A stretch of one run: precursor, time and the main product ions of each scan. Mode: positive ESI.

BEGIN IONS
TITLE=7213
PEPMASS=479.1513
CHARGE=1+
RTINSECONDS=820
97.0112 100
479.1518 8
END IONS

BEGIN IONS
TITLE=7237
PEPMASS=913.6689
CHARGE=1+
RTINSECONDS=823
69.0705 94
81.0703 95
83.0859 65
93.0701 86
95.0860 86
107.0861 61
109.1015 100
135.1169 62
184.0728 68
301.6851 89
END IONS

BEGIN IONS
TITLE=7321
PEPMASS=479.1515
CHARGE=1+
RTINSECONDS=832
97.0112 100
215.2805 2
215.3026 1
215.5588 1
479.1527 7
END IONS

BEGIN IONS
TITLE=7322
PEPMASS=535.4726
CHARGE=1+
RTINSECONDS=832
57.0707 58
67.0550 37
69.0706 62
71.0863 39
81.0706 76
83.0862 67
95.0861 86
97.1017 48
109.1017 49
535.4705 100
END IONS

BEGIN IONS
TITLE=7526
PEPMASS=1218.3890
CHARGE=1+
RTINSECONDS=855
149.0450 47
167.0557 38
221.0848 47
225.0433 87
226.0439 18
239.0953 100
240.0964 23
295.1038 18
299.0623 55
300.0623 16
END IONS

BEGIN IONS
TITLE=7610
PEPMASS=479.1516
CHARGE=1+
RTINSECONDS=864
97.0112 100
215.5842 1
479.1520 6
END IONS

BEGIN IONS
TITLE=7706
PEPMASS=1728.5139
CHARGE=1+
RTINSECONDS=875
121.1015 24
135.1172 21
261.2221 25
573.4884 82
574.4921 37
575.5042 19
577.5200 65
578.5227 27
599.5044 100
600.5079 49
END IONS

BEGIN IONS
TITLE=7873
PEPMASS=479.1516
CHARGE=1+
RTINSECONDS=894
97.0111 100
479.1516 7
END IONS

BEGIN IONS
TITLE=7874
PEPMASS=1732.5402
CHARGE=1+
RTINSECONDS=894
121.1014 18
135.1171 16
575.5038 94
576.5085 46
577.5194 64
578.5229 33
601.5193 100
602.5228 54
603.5360 34
604.5394 20
END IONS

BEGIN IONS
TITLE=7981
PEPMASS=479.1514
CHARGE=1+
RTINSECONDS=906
97.0112 100
215.0755 2
479.1519 7
END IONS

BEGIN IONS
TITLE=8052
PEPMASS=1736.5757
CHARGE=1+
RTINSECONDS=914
121.1016 8
123.1174 5
135.1171 10
265.2526 11
551.5059 6
577.5199 100
578.5235 44
603.5358 68
604.5392 36
605.5599 5
END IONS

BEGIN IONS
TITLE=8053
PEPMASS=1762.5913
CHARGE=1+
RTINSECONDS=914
121.1017 9
123.1171 5
135.1174 10
149.1323 5
247.2433 4
265.2529 15
577.5200 49
578.5228 23
603.5357 100
604.5394 51
END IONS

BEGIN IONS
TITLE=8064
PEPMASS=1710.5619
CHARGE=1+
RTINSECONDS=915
135.1172 5
215.0910 6
239.2376 6
265.2528 6
551.5037 24
552.5081 11
577.5197 100
578.5234 52
603.5355 29
604.5393 14
END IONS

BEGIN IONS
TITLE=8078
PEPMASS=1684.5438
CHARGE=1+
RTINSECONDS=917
123.1172 5
239.2373 10
265.2540 7
549.4893 7
551.5044 64
552.5084 30
577.5198 100
578.5231 51
603.5358 11
604.5338 5
END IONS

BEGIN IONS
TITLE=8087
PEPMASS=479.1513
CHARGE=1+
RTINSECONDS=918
97.0112 100
215.1635 1
215.1857 1
479.1523 7
END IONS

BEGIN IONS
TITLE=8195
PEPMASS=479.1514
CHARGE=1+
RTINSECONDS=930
97.0112 100
479.1513 8
END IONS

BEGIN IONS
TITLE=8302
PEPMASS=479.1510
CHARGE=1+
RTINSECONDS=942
97.0112 100
479.1516 7
END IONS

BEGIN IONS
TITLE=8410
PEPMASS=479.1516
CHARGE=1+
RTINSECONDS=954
97.0112 100
215.1565 1
215.1773 2
479.1519 7
END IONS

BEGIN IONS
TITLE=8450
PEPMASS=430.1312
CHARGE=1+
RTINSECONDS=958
97.0112 100
165.0913 5
215.9267 2
430.1315 7
END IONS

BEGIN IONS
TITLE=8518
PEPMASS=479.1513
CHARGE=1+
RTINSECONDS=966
97.0112 100
215.5745 1
479.1518 8
END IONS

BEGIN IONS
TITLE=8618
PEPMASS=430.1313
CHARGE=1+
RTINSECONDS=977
97.0112 100
165.0912 4
215.9113 3
430.1316 6
END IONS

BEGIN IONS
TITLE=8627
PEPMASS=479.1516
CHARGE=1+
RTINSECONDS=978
97.0112 100
215.5814 1
301.6356 1
479.1518 8
END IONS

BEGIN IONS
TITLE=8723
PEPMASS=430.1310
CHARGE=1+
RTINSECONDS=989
97.0112 100
165.0913 3
430.1306 6
END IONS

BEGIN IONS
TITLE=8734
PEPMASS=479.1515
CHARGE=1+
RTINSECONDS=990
97.0112 100
215.5909 1
479.1517 9
END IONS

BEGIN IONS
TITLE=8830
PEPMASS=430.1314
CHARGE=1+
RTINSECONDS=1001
97.0112 100
165.0914 2
215.2184 2
215.2440 2
430.1315 6
END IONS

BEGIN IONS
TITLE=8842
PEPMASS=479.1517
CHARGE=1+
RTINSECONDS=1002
97.0112 100
215.5683 2
479.1523 8
END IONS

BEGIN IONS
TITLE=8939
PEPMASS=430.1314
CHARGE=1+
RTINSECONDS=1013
97.0112 100
165.0913 2
215.2144 2
215.2409 2
430.1320 6
END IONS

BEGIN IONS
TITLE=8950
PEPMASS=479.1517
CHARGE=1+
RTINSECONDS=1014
97.0112 100
479.1514 8
END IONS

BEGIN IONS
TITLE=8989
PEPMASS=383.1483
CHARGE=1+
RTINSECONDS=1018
57.0705 1
60.9396 1
81.0705 2
95.0860 1
100.1124 1
210.0908 1
327.0786 2
343.1358 31
363.1419 14
383.1482 100
END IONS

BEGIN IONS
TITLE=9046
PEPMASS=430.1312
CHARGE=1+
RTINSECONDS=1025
97.0112 100
165.0908 1
430.1318 6
END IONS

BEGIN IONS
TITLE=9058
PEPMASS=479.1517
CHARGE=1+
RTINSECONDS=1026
97.0112 100
479.1525 7
END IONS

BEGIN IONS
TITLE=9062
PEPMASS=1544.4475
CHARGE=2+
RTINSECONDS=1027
221.0848 44
225.0432 74
239.0952 100
240.0961 19
285.0097 20
295.1035 19
299.0620 76
300.0628 20
355.0704 51
359.0287 34
END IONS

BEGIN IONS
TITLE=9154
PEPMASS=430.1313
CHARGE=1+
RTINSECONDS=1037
97.0112 100
430.1312 6
END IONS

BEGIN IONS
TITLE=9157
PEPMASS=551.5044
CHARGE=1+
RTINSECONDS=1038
57.0706 100
71.0862 77
81.0705 40
83.0861 37
85.1018 54
95.0861 68
109.1016 42
439.2040 38
495.2662 48
551.5015 97
END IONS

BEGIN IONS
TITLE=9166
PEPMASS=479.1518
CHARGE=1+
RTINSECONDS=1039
97.0112 100
479.1529 8
END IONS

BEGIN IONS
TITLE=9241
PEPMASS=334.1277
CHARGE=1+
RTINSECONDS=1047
274.1091 4
294.1151 100
314.1213 77
334.1277 36
END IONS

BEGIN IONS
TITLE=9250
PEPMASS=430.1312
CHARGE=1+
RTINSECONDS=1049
97.0112 100
430.1313 6
END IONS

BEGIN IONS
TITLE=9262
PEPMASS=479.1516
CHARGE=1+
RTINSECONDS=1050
97.0112 100
479.1518 8
END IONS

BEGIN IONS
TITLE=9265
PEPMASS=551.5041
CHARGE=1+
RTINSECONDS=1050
57.0706 100
71.0862 76
81.0705 41
83.0861 35
85.1017 53
95.0860 64
109.1016 36
439.2046 48
495.2664 58
551.5016 84
END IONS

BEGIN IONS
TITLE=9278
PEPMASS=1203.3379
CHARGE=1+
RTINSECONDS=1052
91.0581 30
167.0557 58
225.0433 58
239.0953 84
285.0096 29
299.0621 100
300.0620 30
355.0704 52
359.0288 74
360.0285 34
END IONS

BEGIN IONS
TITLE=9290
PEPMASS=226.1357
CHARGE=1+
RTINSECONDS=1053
151.0881 1
208.1241 1
226.1357 100
END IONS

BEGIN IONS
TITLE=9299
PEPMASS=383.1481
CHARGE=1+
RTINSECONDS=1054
57.0706 1
60.9394 1
81.0704 2
95.0859 1
210.0905 2
301.6817 1
327.0768 1
343.1356 30
363.1418 15
383.1481 100
END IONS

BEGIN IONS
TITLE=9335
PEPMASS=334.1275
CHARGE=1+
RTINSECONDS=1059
274.1096 4
294.1150 100
295.1184 1
314.1212 74
334.1275 37
END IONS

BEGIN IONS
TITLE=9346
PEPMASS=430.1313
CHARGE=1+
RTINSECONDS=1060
97.0112 100
430.1307 6
END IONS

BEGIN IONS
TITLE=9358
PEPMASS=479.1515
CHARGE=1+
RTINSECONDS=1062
97.0111 100
479.1515 8
END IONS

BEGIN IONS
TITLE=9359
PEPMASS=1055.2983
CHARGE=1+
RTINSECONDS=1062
73.0475 53
91.0579 41
167.0556 52
225.0431 51
239.0953 75
299.0619 100
300.0626 37
355.0704 75
356.0708 36
359.0287 57
END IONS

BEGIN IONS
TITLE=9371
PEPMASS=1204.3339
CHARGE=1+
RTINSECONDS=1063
91.0579 30
149.0451 32
167.0555 56
225.0427 62
239.0952 86
285.0103 31
299.0616 100
355.0707 59
359.0288 73
360.0293 31
END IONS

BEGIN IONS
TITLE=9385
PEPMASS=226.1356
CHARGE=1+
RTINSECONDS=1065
151.0882 1
208.1248 1
226.1357 100
END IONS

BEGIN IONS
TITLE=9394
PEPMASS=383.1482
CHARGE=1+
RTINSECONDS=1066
60.9138 1
81.0705 1
95.0856 1
210.0900 1
215.0586 3
215.0853 1
327.0784 1
343.1356 32
363.1420 15
383.1482 100
END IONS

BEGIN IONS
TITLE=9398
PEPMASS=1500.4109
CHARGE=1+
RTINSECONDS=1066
149.0448 29
167.0557 57
221.0850 31
225.0435 71
239.0954 100
285.0098 37
299.0622 98
300.0620 22
355.0694 50
359.0290 68
END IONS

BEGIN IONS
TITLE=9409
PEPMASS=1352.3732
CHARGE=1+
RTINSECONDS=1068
149.0449 34
167.0556 58
221.0852 30
225.0432 62
239.0956 92
299.0619 100
300.0623 26
355.0695 54
356.0720 28
359.0291 70
END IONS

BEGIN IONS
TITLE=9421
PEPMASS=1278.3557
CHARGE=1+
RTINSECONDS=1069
149.0450 28
167.0559 50
221.0846 25
225.0434 60
239.0953 83
285.0095 31
299.0621 100
300.0624 25
355.0710 55
359.0285 60
END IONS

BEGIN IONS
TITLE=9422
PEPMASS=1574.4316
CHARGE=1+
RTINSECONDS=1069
149.0448 31
167.0554 53
221.0846 33
225.0429 75
239.0952 90
285.0093 32
299.0619 100
300.0629 30
355.0699 53
359.0294 69
END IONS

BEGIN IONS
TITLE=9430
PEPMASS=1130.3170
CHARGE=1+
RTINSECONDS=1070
91.0580 54
167.0558 64
225.0431 59
239.0955 87
285.0094 37
299.0622 100
355.0709 73
356.0704 31
359.0290 83
360.0296 31
END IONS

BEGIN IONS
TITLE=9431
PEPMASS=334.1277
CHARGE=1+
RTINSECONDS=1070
218.2226 1
274.1094 3
294.1151 100
314.1214 75
334.1277 36
END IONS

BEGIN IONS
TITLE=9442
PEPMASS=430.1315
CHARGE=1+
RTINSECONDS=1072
97.0112 100
430.1326 5
END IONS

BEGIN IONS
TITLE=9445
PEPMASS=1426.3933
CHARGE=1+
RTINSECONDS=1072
149.0451 32
167.0556 57
221.0848 35
225.0435 68
239.0954 100
285.0102 32
299.0621 98
300.0626 23
355.0711 56
359.0290 63
END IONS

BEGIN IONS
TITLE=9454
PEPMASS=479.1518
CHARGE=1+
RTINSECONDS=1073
97.0112 100
479.1521 7
END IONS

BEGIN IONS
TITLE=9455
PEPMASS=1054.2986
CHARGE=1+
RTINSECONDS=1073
73.0475 44
91.0580 36
167.0558 43
221.0851 27
225.0431 44
239.0953 73
285.0102 29
299.0621 100
355.0704 85
359.0288 68
END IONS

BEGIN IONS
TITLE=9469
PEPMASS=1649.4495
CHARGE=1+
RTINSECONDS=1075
167.0560 48
221.0852 28
225.0434 75
239.0951 100
285.0098 30
299.0622 85
300.0625 31
355.0689 50
359.0289 58
360.0292 27
END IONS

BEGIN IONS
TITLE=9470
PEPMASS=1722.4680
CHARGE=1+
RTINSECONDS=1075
149.0451 27
167.0559 50
221.0851 34
225.0433 79
239.0955 100
285.0100 31
299.0619 91
355.0702 50
359.0294 57
360.0287 18
END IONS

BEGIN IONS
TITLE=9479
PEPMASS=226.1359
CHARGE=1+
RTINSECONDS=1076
151.0884 1
208.1247 1
226.1358 100
END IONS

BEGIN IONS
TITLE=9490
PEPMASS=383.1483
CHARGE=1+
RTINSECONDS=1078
60.9117 1
81.0704 1
210.0903 1
215.0563 3
215.0829 2
327.0787 1
343.1357 30
363.1419 15
383.1482 100
END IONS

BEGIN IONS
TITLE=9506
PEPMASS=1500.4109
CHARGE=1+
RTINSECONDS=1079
149.0452 31
167.0555 57
221.0844 30
225.0428 67
239.0955 100
285.0095 31
299.0621 100
300.0641 25
355.0715 56
359.0290 66
END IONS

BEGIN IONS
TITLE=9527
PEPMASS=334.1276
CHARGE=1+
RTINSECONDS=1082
274.1088 3
294.1151 100
314.1213 75
334.1275 35
END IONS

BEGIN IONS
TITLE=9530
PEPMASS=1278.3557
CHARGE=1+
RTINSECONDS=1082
149.0455 26
167.0558 59
221.0846 27
225.0437 49
239.0954 81
285.0105 33
299.0622 100
355.0703 59
359.0287 58
360.0271 24
END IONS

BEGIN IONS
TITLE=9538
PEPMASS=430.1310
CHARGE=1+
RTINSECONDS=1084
97.0112 100
430.1310 6
END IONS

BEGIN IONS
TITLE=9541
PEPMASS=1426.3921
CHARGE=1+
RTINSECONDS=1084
149.0451 28
167.0555 55
221.0841 26
225.0432 61
239.0952 84
285.0096 27
299.0617 100
355.0696 52
359.0291 71
360.0294 23
END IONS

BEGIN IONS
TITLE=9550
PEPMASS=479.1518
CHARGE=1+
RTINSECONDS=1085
97.0112 100
215.5797 2
479.1524 7
END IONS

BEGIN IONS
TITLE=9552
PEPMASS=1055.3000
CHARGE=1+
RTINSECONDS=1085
73.0475 54
91.0579 44
167.0557 54
225.0431 47
239.0953 74
299.0621 100
300.0629 32
355.0702 73
356.0708 34
359.0290 55
END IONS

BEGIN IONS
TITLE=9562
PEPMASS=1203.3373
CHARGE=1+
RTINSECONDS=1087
91.0580 29
167.0558 49
225.0432 52
239.0952 82
285.0101 35
299.0620 100
300.0626 31
355.0699 59
359.0290 71
360.0301 25
END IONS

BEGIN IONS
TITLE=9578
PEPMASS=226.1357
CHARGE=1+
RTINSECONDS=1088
151.0880 1
184.0736 1
208.1243 1
226.1358 100
END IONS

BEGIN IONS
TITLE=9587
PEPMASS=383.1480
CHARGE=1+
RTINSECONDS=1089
60.9118 1
81.0705 1
210.0909 1
215.0590 3
323.1309 1
343.1358 29
360.0299 1
363.1421 14
383.1482 100
END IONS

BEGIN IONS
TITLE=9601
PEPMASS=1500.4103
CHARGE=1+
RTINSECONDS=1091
149.0451 31
167.0560 55
215.0538 75
225.0435 67
239.0953 87
285.0096 30
299.0620 100
300.0629 28
355.0710 51
359.0287 59
END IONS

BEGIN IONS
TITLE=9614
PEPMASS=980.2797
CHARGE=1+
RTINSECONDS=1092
73.0476 31
91.0580 42
149.0446 22
167.0557 45
225.0433 42
239.0954 64
299.0621 100
355.0699 46
359.0289 83
415.0375 22
END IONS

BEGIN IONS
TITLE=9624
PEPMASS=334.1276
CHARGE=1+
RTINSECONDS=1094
274.1089 4
294.1152 100
295.1178 1
314.1214 73
334.1277 35
END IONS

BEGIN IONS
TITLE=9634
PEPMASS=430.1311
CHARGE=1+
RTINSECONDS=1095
97.0112 100
430.1321 6
END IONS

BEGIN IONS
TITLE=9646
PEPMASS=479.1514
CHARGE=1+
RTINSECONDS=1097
97.0112 100
479.1515 7
END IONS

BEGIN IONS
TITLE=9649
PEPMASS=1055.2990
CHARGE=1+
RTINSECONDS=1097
73.0475 61
91.0580 39
167.0555 53
225.0430 50
239.0953 78
299.0620 100
300.0627 40
355.0704 83
356.0703 37
359.0289 57
END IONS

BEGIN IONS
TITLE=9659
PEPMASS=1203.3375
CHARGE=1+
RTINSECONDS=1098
91.0579 27
167.0558 56
225.0431 51
239.0953 87
285.0107 27
299.0618 100
300.0631 30
355.0702 62
359.0283 71
360.0299 26
END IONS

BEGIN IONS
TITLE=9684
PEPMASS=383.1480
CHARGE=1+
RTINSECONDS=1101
81.0705 1
210.0909 1
215.0494 1
215.0755 3
323.1305 1
327.0793 1
343.1356 29
360.0291 1
363.1419 14
383.1481 100
END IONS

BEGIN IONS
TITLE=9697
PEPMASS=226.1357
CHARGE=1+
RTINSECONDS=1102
151.0878 1
208.1257 1
226.1359 100
END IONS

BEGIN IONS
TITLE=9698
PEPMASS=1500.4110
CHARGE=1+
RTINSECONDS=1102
149.0452 32
167.0558 50
221.0849 29
225.0430 58
239.0952 92
285.0095 31
299.0620 100
300.0619 22
355.0698 56
359.0293 60
END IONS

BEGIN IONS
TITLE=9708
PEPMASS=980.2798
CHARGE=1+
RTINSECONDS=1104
73.0475 34
91.0580 48
149.0449 24
167.0554 46
225.0436 45
239.0952 61
285.0104 28
299.0620 100
355.0711 47
359.0287 82
END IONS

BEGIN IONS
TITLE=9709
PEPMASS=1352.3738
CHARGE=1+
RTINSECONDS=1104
149.0452 31
167.0555 51
221.0849 34
225.0425 64
239.0950 86
285.0114 32
299.0621 100
355.0707 62
356.0741 30
359.0293 72
END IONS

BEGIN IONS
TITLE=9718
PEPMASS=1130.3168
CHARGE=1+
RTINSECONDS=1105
91.0580 51
167.0556 68
221.0849 30
225.0431 57
239.0954 96
285.0096 34
299.0620 100
355.0704 63
359.0289 77
360.0302 30
END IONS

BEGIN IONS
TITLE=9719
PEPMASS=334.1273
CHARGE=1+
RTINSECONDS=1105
274.1090 4
294.1151 100
314.1213 72
334.1276 33
END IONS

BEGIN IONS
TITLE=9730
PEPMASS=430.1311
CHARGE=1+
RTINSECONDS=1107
97.0112 100
430.1310 6
END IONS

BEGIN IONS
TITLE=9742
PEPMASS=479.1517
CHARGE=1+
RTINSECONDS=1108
97.0112 100
479.1518 7
END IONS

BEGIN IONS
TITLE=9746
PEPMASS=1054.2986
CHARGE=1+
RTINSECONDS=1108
73.0475 39
91.0579 34
149.0448 22
167.0556 43
225.0432 45
239.0951 71
285.0101 29
299.0621 100
355.0701 86
359.0289 62
END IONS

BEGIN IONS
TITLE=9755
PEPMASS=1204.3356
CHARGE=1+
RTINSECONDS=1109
91.0580 33
167.0558 56
221.0848 30
225.0430 56
239.0954 88
285.0098 30
299.0620 100
300.0622 32
355.0705 51
359.0287 70
END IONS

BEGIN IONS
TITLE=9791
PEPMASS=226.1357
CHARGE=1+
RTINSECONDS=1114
151.0886 1
208.1252 1
226.1359 100
END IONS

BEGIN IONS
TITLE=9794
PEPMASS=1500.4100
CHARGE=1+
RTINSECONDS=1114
149.0453 33
167.0558 59
221.0850 26
225.0433 63
239.0952 97
285.0092 32
299.0619 100
300.0624 27
355.0700 55
359.0286 63
END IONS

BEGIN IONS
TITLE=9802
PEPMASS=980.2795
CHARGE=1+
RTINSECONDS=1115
73.0475 31
91.0580 40
167.0557 44
225.0434 40
239.0953 58
285.0102 26
299.0621 100
355.0707 42
359.0287 84
415.0375 21
END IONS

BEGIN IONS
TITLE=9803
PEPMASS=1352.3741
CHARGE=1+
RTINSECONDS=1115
149.0448 29
167.0557 53
221.0837 28
225.0431 71
239.0953 90
240.0956 27
285.0081 27
299.0622 100
355.0705 61
359.0294 60
END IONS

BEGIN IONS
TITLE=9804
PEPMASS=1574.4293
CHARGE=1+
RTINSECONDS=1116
149.0450 26
167.0559 49
221.0854 27
225.0431 64
239.0951 94
285.0093 29
299.0620 100
300.0633 22
355.0699 48
359.0293 55
END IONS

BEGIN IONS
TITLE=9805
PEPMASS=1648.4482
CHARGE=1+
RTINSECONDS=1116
149.0450 28
167.0556 55
221.0845 29
225.0434 76
239.0956 100
285.0098 34
299.0625 98
355.0715 47
359.0289 59
360.0277 22
END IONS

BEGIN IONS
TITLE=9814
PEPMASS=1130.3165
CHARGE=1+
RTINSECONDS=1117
91.0579 54
149.0450 35
167.0556 65
225.0430 64
239.0949 93
285.0099 41
299.0619 100
355.0701 70
359.0286 86
360.0297 33
END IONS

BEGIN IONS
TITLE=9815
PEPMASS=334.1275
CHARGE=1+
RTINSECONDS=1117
215.0529 4
274.1092 4
294.1151 100
314.1213 73
334.1277 35
END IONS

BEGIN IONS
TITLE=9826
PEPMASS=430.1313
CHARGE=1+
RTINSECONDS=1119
97.0112 100
430.1320 6
END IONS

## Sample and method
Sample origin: Danio rerio
MS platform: Thermo Q Exactive HF-X Orbitrap
Time: 4 weeks
Material: muscle
Genotype: tango2 mutant
Method: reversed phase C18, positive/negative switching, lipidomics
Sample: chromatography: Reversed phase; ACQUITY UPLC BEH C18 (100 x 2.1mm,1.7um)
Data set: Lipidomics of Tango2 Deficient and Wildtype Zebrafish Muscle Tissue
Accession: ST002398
